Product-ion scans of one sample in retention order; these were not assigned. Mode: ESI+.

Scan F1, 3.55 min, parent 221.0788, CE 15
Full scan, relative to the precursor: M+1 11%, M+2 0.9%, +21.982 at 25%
n|m/z (Th)|relative abundance
1|113.9419|100
2|161.0598|63
3|166.0793|62
4|152.8937|61
5|190.9323|59
6|181.0447|58
7|143.0339|51
8|216.8366|49
9|105.9494|46
10|134.9695|42
11|221.0779|42
12|147.0505|37
13|116.1313|37
14|117.0076|34
15|128.9470|34
16|206.0941|34
17|179.0406|33
18|206.8174|33

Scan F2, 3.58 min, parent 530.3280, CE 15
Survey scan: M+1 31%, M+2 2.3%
n|m/z (Th)|relative abundance
1|530.3289|100
2|417.2477|84
3|418.2505|27
4|472.0618|20
5|177.1221|16
6|253.0160|15
7|296.1070|14
8|287.2308|14
9|354.1310|13
10|175.1195|13
11|451.5420|13
12|180.1068|12
13|228.1664|12
14|294.0096|12
15|485.0333|12
16|102.0932|11
17|112.0891|11
18|201.1158|11

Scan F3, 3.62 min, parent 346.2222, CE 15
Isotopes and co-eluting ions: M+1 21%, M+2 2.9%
n|m/z (Th)|relative abundance
1|149.8731|100
2|172.0753|89
3|164.8982|64
4|312.1188|63
5|173.0505|62
6|346.2267|57
7|153.0945|52
8|185.0913|51
9|197.1519|51
10|236.0520|51
11|144.9767|48
12|259.0895|48
13|230.0408|47
14|141.0257|45
15|184.1278|45
16|200.9670|45
17|215.0157|44
18|215.1806|44

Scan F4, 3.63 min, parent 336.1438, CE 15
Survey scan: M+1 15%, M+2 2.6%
n|m/z (Th)|relative abundance
1|181.0647|100
2|285.8125|93
3|324.0825|86
4|193.0518|84
5|192.9853|70
6|143.0777|66
7|211.0728|61
8|248.0885|61
9|221.0827|59
10|147.0478|57
11|294.8014|57
12|251.8722|55
13|173.8760|53
14|254.8807|52
15|295.1956|52
16|297.0457|52
17|114.9707|48
18|217.0360|46

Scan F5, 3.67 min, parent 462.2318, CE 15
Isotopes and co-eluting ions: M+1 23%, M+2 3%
n|m/z (Th)|relative abundance
1|462.2305|100
2|133.0654|71
3|153.0222|68
4|161.0593|57
5|287.0920|45
6|287.0854|40
7|154.0272|40
8|119.0836|39
9|229.0804|39
10|353.8027|37
11|142.0720|35
12|287.1436|33
13|288.0907|32
14|202.9198|31
15|140.9166|30
16|245.0808|30
17|243.0541|28
18|153.0155|27

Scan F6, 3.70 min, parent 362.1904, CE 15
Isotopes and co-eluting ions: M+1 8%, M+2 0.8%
n|m/z (Th)|relative abundance
1|255.8528|100
2|318.0867|85
3|172.8613|83
4|273.0235|79
5|144.0551|74
6|178.0011|68
7|158.0596|64
8|253.1538|64
9|242.0356|62
10|119.0844|60
11|148.9942|55
12|157.1021|55
13|296.3512|55
14|309.1874|53
15|121.1254|51
16|149.9104|51
17|160.9898|51
18|257.0211|51

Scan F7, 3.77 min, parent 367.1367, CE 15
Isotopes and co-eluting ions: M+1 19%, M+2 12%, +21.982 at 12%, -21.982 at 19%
n|m/z (Th)|relative abundance
1|367.1360|100
2|133.1033|88
3|191.1047|87
4|105.0699|86
5|191.0683|84
6|143.0849|75
7|192.1045|60
8|193.1197|60
9|163.0069|50
10|137.0987|46
11|263.0649|46
12|234.8710|45
13|195.0393|44
14|129.9975|43
15|181.0993|38
16|206.8760|38
17|173.9970|37
18|333.9980|37

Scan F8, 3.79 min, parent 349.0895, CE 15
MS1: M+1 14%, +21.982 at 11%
n|m/z (Th)|relative abundance
1|220.1835|100
2|155.9332|73
3|121.1011|58
4|316.2522|49
5|174.0403|47
6|212.8717|47
7|271.1594|45
8|275.1327|45
9|130.0687|44
10|172.8829|44
11|309.0982|44
12|117.0708|42
13|185.0739|42
14|149.9562|40
15|195.0707|40
16|256.0246|40
17|235.0916|38
18|330.1490|38

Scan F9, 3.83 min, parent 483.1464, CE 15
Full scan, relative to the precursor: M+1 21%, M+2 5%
n|m/z (Th)|relative abundance
1|307.1154|100
2|308.1192|20
3|289.1046|5
4|483.1498|4

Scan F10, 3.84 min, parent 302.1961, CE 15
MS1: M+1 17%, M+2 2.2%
n|m/z (Th)|relative abundance
1|144.1060|100
2|302.1946|94
3|157.1037|54
4|244.8642|51
5|100.0882|49
6|141.0964|44
7|133.0670|43
8|144.1916|40
9|128.8732|37
10|198.0245|37
11|286.1454|37
12|293.3476|37
13|149.1009|33
14|185.0416|33
15|152.0645|32
16|169.0522|30
17|188.1028|29
18|227.8840|29

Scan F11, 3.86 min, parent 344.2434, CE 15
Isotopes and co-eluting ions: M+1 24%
n|m/z (Th)|relative abundance
1|119.0845|100
2|268.1284|87
3|121.1021|85
4|230.9095|76
5|147.1195|71
6|145.0683|67
7|173.0088|67
8|200.0410|67
9|167.0792|62
10|192.0573|62
11|303.1722|62
12|201.0787|60
13|169.9958|58
14|231.0854|58
15|258.8958|58
16|112.9898|57
17|162.0913|56
18|161.0259|53

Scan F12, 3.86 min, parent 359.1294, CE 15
n|m/z (Th)|relative abundance
1|167.0725|100
2|105.0723|68
3|183.1036|52
4|176.0594|51
5|258.8309|37
6|132.9763|27
7|157.1004|27
8|117.9319|25
9|285.9916|25
10|267.0938|23
11|151.1146|21
12|119.9772|20
13|175.0022|20
14|209.8428|20
15|218.0515|20
16|233.8382|20
17|282.7984|20
18|135.0116|19

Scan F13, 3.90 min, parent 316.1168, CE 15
n|m/z (Th)|relative abundance
1|182.0922|100
2|171.0121|88
3|171.9477|68
4|276.0225|60
5|115.0530|58
6|207.9802|56
7|108.9979|54
8|185.0146|52
9|151.0775|50
10|185.9762|50
11|123.0848|48
12|108.0798|48
13|190.1900|46
14|233.0826|46
15|144.0972|46
16|127.0554|44
17|133.9839|44
18|154.9524|44

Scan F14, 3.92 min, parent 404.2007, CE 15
n|m/z (Th)|relative abundance
1|229.0800|100
2|229.0895|26
3|131.0521|18
4|175.0481|17
5|172.0640|17
6|200.0387|15
7|131.0184|14
8|250.0375|14
9|259.0995|14
10|153.0639|13
11|140.0715|13
12|274.8498|13
13|315.0580|13
14|318.9929|13
15|266.0126|12
16|115.0598|11
17|121.0276|10
18|159.0500|10

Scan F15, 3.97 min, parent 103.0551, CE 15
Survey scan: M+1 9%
n|m/z (Th)|relative abundance
1|103.0546|100

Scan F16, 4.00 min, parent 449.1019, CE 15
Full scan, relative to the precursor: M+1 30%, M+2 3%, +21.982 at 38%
n|m/z (Th)|relative abundance
1|273.1123|100
2|273.0789|42
3|275.1653|39
4|147.0454|32
5|277.1414|28
6|211.0380|23
7|273.0996|22
8|212.0683|21
9|113.0992|20
10|175.0084|19
11|274.1442|19
12|324.0648|18
13|381.1465|18
14|213.1386|18
15|140.0714|17
16|231.1120|17
17|266.0269|17
18|213.1052|16

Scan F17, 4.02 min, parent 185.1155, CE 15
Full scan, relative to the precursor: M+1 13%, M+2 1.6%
n|m/z (Th)|relative abundance
1|105.0714|100
2|151.0098|95
3|179.8081|76
4|182.0793|68
5|135.8753|63
6|156.1593|63
7|115.8860|50
8|162.0357|47
9|123.0096|45
10|172.1740|42
11|119.0190|37
12|140.0464|37

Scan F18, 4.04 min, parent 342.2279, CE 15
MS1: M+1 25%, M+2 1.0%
n|m/z (Th)|relative abundance
1|336.1605|100
2|199.1779|91
3|211.0751|87
4|342.2307|61
5|132.9058|51
6|167.0819|51
7|189.9374|51
8|288.9890|51
9|230.0567|50
10|118.9186|49
11|227.0388|47
12|183.0637|46
13|144.1018|45
14|144.1073|45
15|283.0225|44
16|258.1018|43
17|281.0699|40
18|321.2627|40

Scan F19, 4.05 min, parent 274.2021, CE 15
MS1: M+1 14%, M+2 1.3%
n|m/z (Th)|relative abundance
1|105.0356|100
2|131.0536|55
3|149.9748|48
4|153.0212|46
5|252.0076|44
6|157.0331|43
7|149.9072|40
8|167.9171|36
9|131.0477|33
10|147.0455|33
11|271.0480|32
12|159.0808|30
13|202.9753|30
14|221.0825|30
15|227.1159|30
16|155.0735|29
17|144.0341|25
18|179.9690|25

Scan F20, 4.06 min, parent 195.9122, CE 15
n|m/z (Th)|relative abundance
1|179.0859|100
2|180.0628|91
3|118.9181|78
4|171.0889|58
5|151.0555|55
6|111.0567|53
7|129.0718|51
8|144.0454|49
9|136.0475|47
10|141.0712|40
11|105.0431|37
12|182.1117|33

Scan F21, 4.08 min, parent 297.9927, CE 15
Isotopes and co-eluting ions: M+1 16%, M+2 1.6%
n|m/z (Th)|relative abundance
1|132.9749|100
2|288.9929|36
3|237.0584|30
4|239.1332|30
5|174.0029|27
6|122.0627|26
7|123.1192|26
8|111.0904|24
9|201.0184|21
10|181.0625|20
11|194.9757|20
12|268.0197|20
13|141.0714|20
14|115.8663|19
15|130.0040|18
16|139.0293|18
17|167.0114|18
18|221.8505|17

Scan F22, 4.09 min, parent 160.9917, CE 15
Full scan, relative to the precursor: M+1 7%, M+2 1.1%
n|m/z (Th)|relative abundance
1|150.0467|100
2|103.0525|61
3|139.0524|42

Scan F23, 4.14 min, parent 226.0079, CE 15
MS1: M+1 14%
n|m/z (Th)|relative abundance
1|125.0723|100
2|163.0246|93
3|163.0189|83
4|119.0884|77
5|161.0970|77
6|142.0766|74
7|181.0365|68
8|158.0646|60
9|185.1070|58
10|145.0120|57
11|152.0644|57
12|164.0336|53
13|186.0108|53
14|209.0014|53
15|169.0763|51
16|145.0163|49
17|170.0985|49
18|164.0253|47

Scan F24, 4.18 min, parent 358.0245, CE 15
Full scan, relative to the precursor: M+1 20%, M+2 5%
n|m/z (Th)|relative abundance
1|226.0058|100
2|117.0688|98
3|150.9507|93
4|179.1040|91
5|183.1054|91
6|263.1692|83
7|217.0861|80
8|161.0308|78
9|288.0971|72
10|229.0864|67
11|170.9947|65
12|298.9099|65
13|105.0331|61
14|315.1922|59
15|348.3138|57
16|191.0774|54
17|191.9303|54
18|238.0283|52

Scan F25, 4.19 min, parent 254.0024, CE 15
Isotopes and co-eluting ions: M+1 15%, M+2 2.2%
n|m/z (Th)|relative abundance
1|180.0813|100
2|103.0546|91
3|213.0201|87
4|107.0879|72
5|232.8298|72
6|189.1306|69
7|248.0909|69
8|105.0320|67
9|157.1022|67
10|132.9031|63
11|143.0862|59
12|168.0806|57
13|131.9173|54
14|149.9066|54
15|177.1240|52
16|229.0864|52
17|156.0931|50
18|131.9825|48

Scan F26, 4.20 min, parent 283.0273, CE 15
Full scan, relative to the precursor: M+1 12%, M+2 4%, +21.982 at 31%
n|m/z (Th)|relative abundance
1|160.9919|100
2|108.0848|48
3|110.0719|26
4|111.0766|26
5|148.9942|25
6|134.0986|24
7|200.9115|22
8|221.2135|19
9|221.1348|19
10|176.0211|16
11|190.9203|15
12|207.8750|15
13|110.9748|14
14|199.9379|14
15|123.9757|13
16|138.9853|13
17|185.1011|13
18|224.1962|13

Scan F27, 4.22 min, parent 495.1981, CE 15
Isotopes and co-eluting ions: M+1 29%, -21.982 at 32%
n|m/z (Th)|relative abundance
1|495.1983|100
2|288.2194|1
3|416.3743|1
4|319.1827|1
5|369.6570|1
6|481.6742|1
7|433.8016|1
8|342.2863|1
9|367.2505|1
10|442.6952|1
11|327.9274|1
12|377.4032|1
13|339.0350|1
14|165.9950|1
15|196.0886|1
16|244.1400|1
17|374.8322|1
18|428.3035|1

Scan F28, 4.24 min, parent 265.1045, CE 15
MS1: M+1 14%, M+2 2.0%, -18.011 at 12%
n|m/z (Th)|relative abundance
1|209.0526|100
2|153.0235|85
3|227.0591|60
4|191.0389|52
5|132.9964|41
6|186.9013|41
7|173.0761|31
8|202.0770|29
9|179.0023|27
10|172.0366|25
11|151.9187|24
12|227.0542|24
13|119.8675|23
14|128.0618|23
15|132.0579|22
16|198.1414|22
17|111.0801|22
18|132.9032|22

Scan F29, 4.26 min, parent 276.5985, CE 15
n|m/z (Th)|relative abundance
1|131.0515|100
2|201.0475|87
3|133.9117|60
4|132.9036|52
5|177.9018|48
6|202.0485|40
7|237.1615|40
8|183.0399|32
9|141.0675|30
10|245.0394|28
11|103.0546|28
12|215.0896|27
13|162.0740|27
14|151.9246|26
15|149.9745|25
16|160.0304|25
17|114.9779|23
18|149.9053|23

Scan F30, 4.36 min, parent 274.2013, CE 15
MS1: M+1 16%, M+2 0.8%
n|m/z (Th)|relative abundance
1|149.9068|100
2|151.9226|73
3|133.9117|68
4|177.0570|58
5|183.0955|54
6|190.9884|49
7|193.2404|47
8|148.9105|46
9|132.0839|42
10|150.9169|42
11|201.0579|41
12|140.9173|40
13|153.0311|40
14|167.9179|36
15|195.9110|36
16|258.0770|31
17|134.9111|30
18|174.0564|30

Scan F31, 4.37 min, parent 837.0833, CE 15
n|m/z (Th)|relative abundance
1|800.6192|100
2|743.2431|82
3|506.4463|73
4|718.3545|66
5|831.7643|66
6|794.5640|59
7|360.2031|58
8|712.5180|55
9|455.1110|51
10|689.4707|51
11|831.0828|50
12|545.2621|49
13|669.9399|49
14|606.0183|47
15|171.9480|46
16|167.0857|43
17|661.4463|43
18|831.4178|43

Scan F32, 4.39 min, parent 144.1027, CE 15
n|m/z (Th)|relative abundance
1|144.1002|100
2|129.0681|57
3|118.0670|39
4|126.0498|38
5|103.1374|25
6|102.9285|22

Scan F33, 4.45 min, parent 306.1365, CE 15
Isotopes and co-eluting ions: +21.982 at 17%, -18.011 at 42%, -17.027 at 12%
n|m/z (Th)|relative abundance
1|209.8729|100
2|115.0444|36
3|160.0719|33
4|206.0891|29
5|207.8758|28
6|132.9761|24
7|130.0638|23
8|166.0846|22
9|229.8688|20
10|246.8913|19
11|197.0834|18
12|269.1548|18
13|227.8870|17
14|156.0273|17
15|184.9966|17
16|122.9915|16
17|131.0875|16
18|184.0464|16

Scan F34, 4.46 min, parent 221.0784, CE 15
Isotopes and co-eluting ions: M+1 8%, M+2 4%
n|m/z (Th)|relative abundance
1|170.9132|100
2|179.0873|63
3|104.0642|61
4|163.0530|49
5|182.0772|49
6|160.9938|47
7|115.0562|45
8|139.0575|43
9|148.1150|43
10|177.0459|43
11|122.9508|37
12|137.0161|36
13|118.0671|35
14|109.0302|33
15|181.9928|29

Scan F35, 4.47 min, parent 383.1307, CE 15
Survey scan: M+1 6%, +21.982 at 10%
n|m/z (Th)|relative abundance
1|315.1335|100
2|187.1504|52
3|157.9881|51
4|262.1147|48
5|323.1434|42
6|252.0257|40
7|105.0365|39
8|174.9010|33
9|174.9959|33
10|239.1008|33
11|282.1015|31
12|125.0980|30
13|315.1024|26
14|198.0026|25
15|155.9960|24
16|315.1227|24
17|101.0599|23
18|241.9980|23

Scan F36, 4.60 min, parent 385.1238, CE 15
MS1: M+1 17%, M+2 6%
n|m/z (Th)|relative abundance
1|239.0567|100
2|193.1584|100
3|191.0746|98
4|247.8410|91
5|110.1067|87
6|370.2083|76
7|175.1492|72
8|281.0440|70
9|222.9037|67
10|196.0731|65
11|234.9619|65
12|308.0891|61
13|327.0229|61
14|368.1924|61
15|190.1298|57
16|223.1086|57
17|256.0074|57
18|321.1017|57

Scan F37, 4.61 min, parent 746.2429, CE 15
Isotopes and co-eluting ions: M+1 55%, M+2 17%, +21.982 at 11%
n|m/z (Th)|relative abundance
1|451.3120|100
2|536.2034|80
3|395.2043|73
4|467.0522|69
5|547.0067|67
6|672.7647|67
7|299.1209|57
8|685.2108|57
9|391.1242|55
10|533.1755|55
11|515.2277|53
12|701.0865|53
13|296.0674|51
14|432.1741|51
15|505.6931|49
16|155.0842|47
17|534.2217|47
18|688.0143|45

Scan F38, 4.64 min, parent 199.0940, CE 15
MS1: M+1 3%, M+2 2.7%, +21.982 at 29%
n|m/z (Th)|relative abundance
1|158.1101|100
2|131.0491|82
3|128.0626|67
4|137.0583|67
5|152.0725|64
6|152.0991|59
7|119.0367|54
8|152.0670|54
9|167.1609|49
10|117.9353|36

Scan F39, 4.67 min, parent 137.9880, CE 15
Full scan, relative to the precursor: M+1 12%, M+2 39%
n|m/z (Th)|relative abundance
1|121.0386|100

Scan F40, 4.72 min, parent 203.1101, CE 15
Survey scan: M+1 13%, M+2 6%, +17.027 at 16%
n|m/z (Th)|relative abundance
1|188.1013|100
2|185.0568|86
3|105.0701|83
4|179.0839|83
5|149.0956|80
6|155.0844|54
7|144.0829|49
8|159.0844|49
9|164.9655|40

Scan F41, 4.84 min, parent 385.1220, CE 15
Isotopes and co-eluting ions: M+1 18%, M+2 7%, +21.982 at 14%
n|m/z (Th)|relative abundance
1|364.3284|100
2|270.0995|38
3|200.8936|29
4|237.8318|29
5|357.0103|27
6|289.8478|25
7|291.8222|25
8|134.9758|24
9|120.9976|22
10|214.1034|22
11|228.9700|22
12|307.8591|22
13|160.1154|21
14|163.1129|21
15|191.1070|21
16|207.0651|17
17|227.0003|17
18|152.9011|16

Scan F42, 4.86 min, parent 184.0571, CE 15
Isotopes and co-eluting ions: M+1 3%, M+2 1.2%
n|m/z (Th)|relative abundance
1|140.0413|100
2|146.9091|57
3|128.0614|43
4|126.9741|41

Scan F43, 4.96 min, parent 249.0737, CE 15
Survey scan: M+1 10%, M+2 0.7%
n|m/z (Th)|relative abundance
1|149.9073|100
2|167.9171|51
3|132.9034|46
4|190.9350|38
5|150.9136|26
6|180.9761|16
7|173.0618|15
8|158.9326|12
9|157.0724|11
10|138.1029|11
11|133.9019|11
12|168.2135|10
13|218.9918|9
14|146.1058|9
15|204.1077|9
16|132.9079|9
17|142.9788|8
18|135.0112|8

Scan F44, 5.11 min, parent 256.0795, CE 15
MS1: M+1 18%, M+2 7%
n|m/z (Th)|relative abundance
1|182.0566|100
2|174.0043|88
3|158.1101|82
4|133.9121|67
5|154.1678|67
6|185.0840|63
7|194.9272|58
8|153.0202|53
9|224.1151|48
10|146.0609|48
11|228.1349|47
12|173.8672|45
13|129.0694|43
14|145.1027|43
15|152.9027|42
16|140.0657|37
17|169.0643|35
18|209.0710|35

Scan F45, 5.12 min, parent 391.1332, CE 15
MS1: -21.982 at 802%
n|m/z (Th)|relative abundance
1|149.0238|100
2|104.9936|76
3|223.1543|50
4|361.7126|48
5|265.9903|47
6|147.1127|41
7|202.0087|40
8|286.0049|36
9|217.0868|35
10|105.0744|34
11|132.9030|32
12|231.1161|32
13|239.0162|32
14|146.0999|31
15|167.0140|30
16|206.0073|30
17|290.9279|30
18|145.9816|28

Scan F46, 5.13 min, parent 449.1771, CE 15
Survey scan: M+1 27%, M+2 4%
n|m/z (Th)|relative abundance
1|449.1769|100
2|276.1603|29
3|277.1624|9
4|123.0443|8
5|138.0918|7
6|137.0259|4
7|138.0887|4
8|197.0968|4
9|228.1326|4
10|144.0553|4
11|284.1522|4
12|152.0724|4
13|227.1222|4
14|335.1152|4
15|267.0626|3
16|100.1138|3
17|212.9751|3
18|403.6843|3

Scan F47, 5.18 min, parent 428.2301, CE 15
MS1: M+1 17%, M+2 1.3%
n|m/z (Th)|relative abundance
1|428.2304|100
2|304.0877|22
3|344.0519|20
4|247.9712|16
5|165.1041|14
6|366.0293|12
7|294.1039|11
8|249.1464|11
9|377.1911|10
10|205.1627|10
11|295.0286|10
12|397.8759|10
13|121.0641|9
14|306.0861|9
15|333.1068|9
16|131.0525|9
17|145.9806|8
18|120.9977|8

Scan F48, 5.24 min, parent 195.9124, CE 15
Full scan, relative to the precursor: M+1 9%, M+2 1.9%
n|m/z (Th)|relative abundance
1|138.0669|100
2|136.0507|78
3|136.9315|72
4|151.0567|69
5|179.9014|67
6|113.9638|61
7|154.0696|61
8|163.9581|53
9|165.0675|53
10|117.9317|44
11|134.9060|42
12|156.0938|42

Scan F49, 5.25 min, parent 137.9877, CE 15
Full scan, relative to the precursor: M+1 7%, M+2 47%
n|m/z (Th)|relative abundance
1|123.0861|100

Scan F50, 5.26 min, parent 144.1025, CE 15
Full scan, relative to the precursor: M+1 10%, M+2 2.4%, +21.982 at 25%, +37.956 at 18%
n|m/z (Th)|relative abundance
1|144.1007|100
2|129.0727|91

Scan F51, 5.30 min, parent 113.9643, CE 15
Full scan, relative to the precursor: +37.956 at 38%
n|m/z (Th)|relative abundance
1|113.5053|100

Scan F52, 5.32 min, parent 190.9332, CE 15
n|m/z (Th)|relative abundance
1|177.0641|100
2|121.0677|98
3|173.1101|53
4|107.0491|43
5|117.0681|36
6|149.0674|34
7|163.0798|33
8|123.9986|26
9|130.0677|26

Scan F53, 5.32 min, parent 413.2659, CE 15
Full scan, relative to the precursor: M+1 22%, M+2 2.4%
n|m/z (Th)|relative abundance
1|265.8411|100
2|311.8398|93
3|209.1845|71
4|241.1225|71
5|216.0652|62
6|315.2887|58
7|295.0172|55
8|164.9230|53
9|287.0051|53
10|145.0745|51
11|195.0339|49
12|325.2530|49
13|106.0645|47
14|265.8079|47
15|396.7883|45
16|189.8701|44
17|253.1340|44
18|360.1636|44

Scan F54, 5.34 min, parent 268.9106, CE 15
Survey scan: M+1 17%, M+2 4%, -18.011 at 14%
n|m/z (Th)|relative abundance
1|214.8129|100
2|131.0525|96
3|214.9678|87
4|148.9246|81
5|115.9004|75
6|174.9689|75
7|149.9097|75
8|189.1008|71
9|134.9466|69
10|250.2281|69
11|159.1142|63
12|152.0077|62
13|232.7726|58
14|154.0722|56
15|185.0409|54
16|103.9273|52
17|141.0684|50
18|182.0535|50

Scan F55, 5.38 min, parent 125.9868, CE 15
n|m/z (Th)|relative abundance
1|126.0939|100

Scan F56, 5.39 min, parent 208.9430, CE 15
n|m/z (Th)|relative abundance
1|149.9078|100
2|151.8972|100
3|155.0355|100
4|130.9004|61
5|171.1150|61
6|110.9845|52
7|165.0680|45

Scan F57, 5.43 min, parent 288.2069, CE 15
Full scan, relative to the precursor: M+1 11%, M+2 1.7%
n|m/z (Th)|relative abundance
1|145.1047|100
2|144.1035|58
3|219.0169|41
4|176.0678|38
5|209.8711|34
6|147.1148|33
7|288.2079|32
8|227.8844|30
9|105.0334|28
10|194.0382|28
11|123.0832|27
12|130.0862|25
13|136.0992|25
14|226.1663|23
15|256.1682|23
16|211.8705|22
17|131.0851|20
18|147.0449|20

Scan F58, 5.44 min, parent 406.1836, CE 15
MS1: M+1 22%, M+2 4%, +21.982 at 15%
n|m/z (Th)|relative abundance
1|274.1431|100
2|189.0531|97
3|189.0582|77
4|147.0450|49
5|105.0341|48
6|131.0512|46
7|152.1024|45
8|233.1535|42
9|261.8580|39
10|231.1333|37
11|115.0519|36
12|133.0668|35
13|192.0645|31
14|233.0231|30
15|200.0459|30
16|233.0292|27
17|148.0459|27
18|231.0970|27

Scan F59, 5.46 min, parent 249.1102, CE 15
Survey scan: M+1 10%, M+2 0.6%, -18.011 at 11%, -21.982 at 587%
n|m/z (Th)|relative abundance
1|132.9046|100
2|167.9186|67
3|149.9061|61
4|151.9224|40
5|150.9171|36
6|190.9370|25
7|133.9111|19
8|225.8887|13
9|173.9248|13
10|140.9610|12
11|172.0190|12
12|184.9927|11
13|152.9185|10
14|117.9105|10
15|169.9345|10
16|148.0525|9
17|159.0797|9
18|167.9870|9

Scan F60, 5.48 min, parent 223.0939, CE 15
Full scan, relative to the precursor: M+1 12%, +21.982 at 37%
n|m/z (Th)|relative abundance
1|210.8677|100
2|124.9904|77
3|205.8817|77
4|107.1173|60
5|102.9032|57
6|149.9050|55
7|154.9127|55
8|112.9090|53
9|169.1703|53
10|220.8292|53
11|203.2559|52
12|203.1439|48
13|104.8773|46
14|133.8496|45
15|123.0449|40
16|151.9456|38
17|185.2077|37
18|209.0858|37

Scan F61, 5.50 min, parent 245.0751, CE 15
n|m/z (Th)|relative abundance
1|151.0160|100
2|104.0486|96
3|148.1083|58
4|194.1230|58
5|129.0685|54
6|166.9811|54
7|147.0689|50
8|171.1146|50
9|121.0650|42
10|130.9100|42
11|148.9246|42
12|131.0875|40
13|202.0670|37
14|205.0396|37
15|233.0820|37
16|243.2620|37
17|131.0600|34
18|203.1120|31

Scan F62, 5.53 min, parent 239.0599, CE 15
n|m/z (Th)|relative abundance
1|167.0856|100
2|165.9225|83
3|106.0737|72
4|152.9847|72
5|156.9130|60
6|182.1136|55
7|203.8626|53
8|164.9866|51
9|133.9132|40
10|132.9005|38
11|137.8703|36
12|115.8688|34
13|106.0782|32
14|130.0641|32
15|162.0142|32
16|204.0274|32
17|111.0456|30
18|134.8794|30

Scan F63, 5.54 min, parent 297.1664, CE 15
n|m/z (Th)|relative abundance
1|181.0547|100
2|252.1255|82
3|287.0099|82
4|124.0768|70
5|181.0626|66
6|214.0648|64
7|239.0668|64
8|218.0127|59
9|206.8237|57
10|109.9825|52
11|149.0999|52
12|227.0860|50
13|241.8526|50
14|132.9064|48
15|149.9087|48
16|214.0295|48
17|152.9874|45
18|197.1358|45

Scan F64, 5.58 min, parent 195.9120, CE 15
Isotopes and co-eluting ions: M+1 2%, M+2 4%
n|m/z (Th)|relative abundance
1|113.9630|100
2|120.9530|77
3|127.0467|39
4|141.0594|35
5|137.0799|32
6|179.0575|29
7|121.0083|28
8|156.9788|26

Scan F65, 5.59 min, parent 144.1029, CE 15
n|m/z (Th)|relative abundance
1|144.1003|100
2|116.3151|40
3|128.0574|32
4|103.0523|29
5|116.2031|23

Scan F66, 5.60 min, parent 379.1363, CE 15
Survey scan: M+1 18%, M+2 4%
n|m/z (Th)|relative abundance
1|282.1278|100
2|270.0361|87
3|216.0744|71
4|147.1167|68
5|200.0933|68
6|203.1044|68
7|204.9890|63
8|365.1198|63
9|189.9813|58
10|379.1419|57
11|228.0258|55
12|291.0795|55
13|194.0052|53
14|200.0682|50
15|298.0963|50
16|158.0613|47
17|188.8902|47
18|255.2095|47

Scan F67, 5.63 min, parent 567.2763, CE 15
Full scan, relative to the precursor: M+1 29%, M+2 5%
n|m/z (Th)|relative abundance
1|391.2457|100
2|567.2746|24
3|392.2486|21

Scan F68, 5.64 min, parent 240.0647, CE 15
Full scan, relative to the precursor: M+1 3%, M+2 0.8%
n|m/z (Th)|relative abundance
1|223.1445|100
2|194.8137|27
3|227.0226|23
4|132.9070|21
5|137.0723|19
6|165.1340|18
7|167.1185|18
8|203.0746|18
9|160.8990|17
10|114.9605|15
11|190.0752|15
12|134.0924|14
13|123.0812|14
14|142.0678|13
15|150.9838|13
16|156.0907|13
17|224.9338|11
18|149.0381|10

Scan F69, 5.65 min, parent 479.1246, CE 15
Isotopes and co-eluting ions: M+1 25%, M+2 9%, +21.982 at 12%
n|m/z (Th)|relative abundance
1|180.0978|100
2|415.1885|86
3|363.2980|84
4|232.1329|82
5|258.0770|75
6|277.9422|69
7|179.1049|66
8|312.0870|66
9|444.7278|66
10|151.0053|62
11|179.0933|60
12|356.1172|60
13|343.2539|57
14|372.8761|57
15|398.1286|57
16|205.1643|55
17|262.1155|53
18|164.0582|51

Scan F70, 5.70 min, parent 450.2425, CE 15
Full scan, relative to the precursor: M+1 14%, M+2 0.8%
n|m/z (Th)|relative abundance
1|450.2428|100
2|375.1603|10
3|277.1775|7
4|244.0740|7
5|125.1239|6
6|216.2197|6
7|288.3174|5
8|182.0051|5
9|277.1421|5
10|216.0425|5
11|297.2797|5
12|389.7099|5
13|307.2438|5
14|363.3352|5
15|109.1024|4
16|162.0933|4
17|291.0536|4
18|394.4614|4

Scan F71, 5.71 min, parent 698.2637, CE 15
n|m/z (Th)|relative abundance
1|110.0734|100
2|689.2419|69
3|694.2555|62
4|644.7419|60
5|257.1416|46
6|691.5121|44
7|669.2613|43
8|380.2842|42
9|694.4301|38
10|285.1380|36
11|318.1140|36
12|374.4637|35
13|608.1234|35
14|366.1912|34
15|112.0409|33
16|456.9743|32
17|373.1297|30
18|628.1968|30

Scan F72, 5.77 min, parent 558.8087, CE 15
n|m/z (Th)|relative abundance
1|521.2875|100
2|310.8485|96
3|475.1942|96
4|148.9758|74
5|287.0971|74
6|386.2549|74
7|301.2970|72
8|216.0937|60
9|471.0901|60
10|470.1630|58
11|526.5710|57
12|362.0706|55
13|368.8927|55
14|272.8645|49
15|434.3630|49
16|523.2784|49
17|549.8009|49
18|136.0770|45

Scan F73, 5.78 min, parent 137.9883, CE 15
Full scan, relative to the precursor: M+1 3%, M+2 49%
n|m/z (Th)|relative abundance
1|105.0708|100

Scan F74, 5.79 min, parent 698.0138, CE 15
n|m/z (Th)|relative abundance
1|642.6213|100
2|136.9300|55
3|271.1919|38
4|153.0931|37
5|183.9436|36
6|269.1191|36
7|436.9527|35
8|629.3464|35
9|370.1705|35
10|513.8055|35
11|528.7498|32
12|634.8962|32
13|502.8910|30
14|530.6110|29
15|204.0923|27
16|306.0921|27
17|443.0349|26
18|594.8676|26

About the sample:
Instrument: Waters SYNAPT G2-S
